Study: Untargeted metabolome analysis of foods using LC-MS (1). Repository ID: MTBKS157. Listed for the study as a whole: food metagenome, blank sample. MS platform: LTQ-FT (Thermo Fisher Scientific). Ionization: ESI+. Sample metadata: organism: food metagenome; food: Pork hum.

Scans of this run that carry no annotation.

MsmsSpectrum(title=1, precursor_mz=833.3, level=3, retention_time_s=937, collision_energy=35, ions=[(509.5,15.2),(671.4,100.0)])

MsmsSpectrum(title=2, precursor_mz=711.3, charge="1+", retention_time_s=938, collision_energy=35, ions=[(367.1,100.0),(551.5,3.6),(622.8,3.2),(626.1,6.5),(693.2,3.1)])

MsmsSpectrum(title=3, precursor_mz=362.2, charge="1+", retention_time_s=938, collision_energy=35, ions=[(182.9,3.3),(215.0,8.8),(229.0,6.4),(263.9,4.9),(326.2,6.4),(344.7,100.0),(345.3,5.4),(350.8,3.4),(353.2,8.2)])

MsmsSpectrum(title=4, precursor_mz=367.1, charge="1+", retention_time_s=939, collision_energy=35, ions=[(192.0,3.3),(205.1,100.0),(206.1,62.7)])

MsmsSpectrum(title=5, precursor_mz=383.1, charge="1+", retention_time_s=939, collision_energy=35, ions=[(247.2,32.4),(255.0,46.1),(270.2,69.9),(292.7,74.7),(303.1,65.1),(321.2,54.1),(323.0,33.3),(334.9,100.0),(339.3,64.0),(358.4,97.6)])

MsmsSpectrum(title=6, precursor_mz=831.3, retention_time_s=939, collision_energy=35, ions=[(324.9,12.1),(367.4,100.0),(485.1,32.5),(487.1,32.1),(602.5,23.4),(648.5,16.6),(721.7,25.5),(742.4,11.5),(775.0,40.5),(795.3,22.0)])

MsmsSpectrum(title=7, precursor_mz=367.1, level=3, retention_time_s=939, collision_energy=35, ions=[(205.0,100.0),(209.2,12.7),(259.3,5.9)])

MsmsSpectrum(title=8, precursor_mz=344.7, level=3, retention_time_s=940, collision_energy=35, ions=[(326.4,100.0)])

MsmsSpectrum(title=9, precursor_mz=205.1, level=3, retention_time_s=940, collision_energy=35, ions=[(105.7,100.0)])

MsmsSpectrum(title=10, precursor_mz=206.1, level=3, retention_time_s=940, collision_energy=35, ions=[(153.3,100.0)])

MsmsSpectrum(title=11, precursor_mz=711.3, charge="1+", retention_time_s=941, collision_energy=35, ions=[(367.2,100.0),(635.8,9.2)])

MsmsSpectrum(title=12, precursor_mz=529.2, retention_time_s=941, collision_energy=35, ions=[(347.2,28.4),(367.2,100.0),(368.2,6.5)])
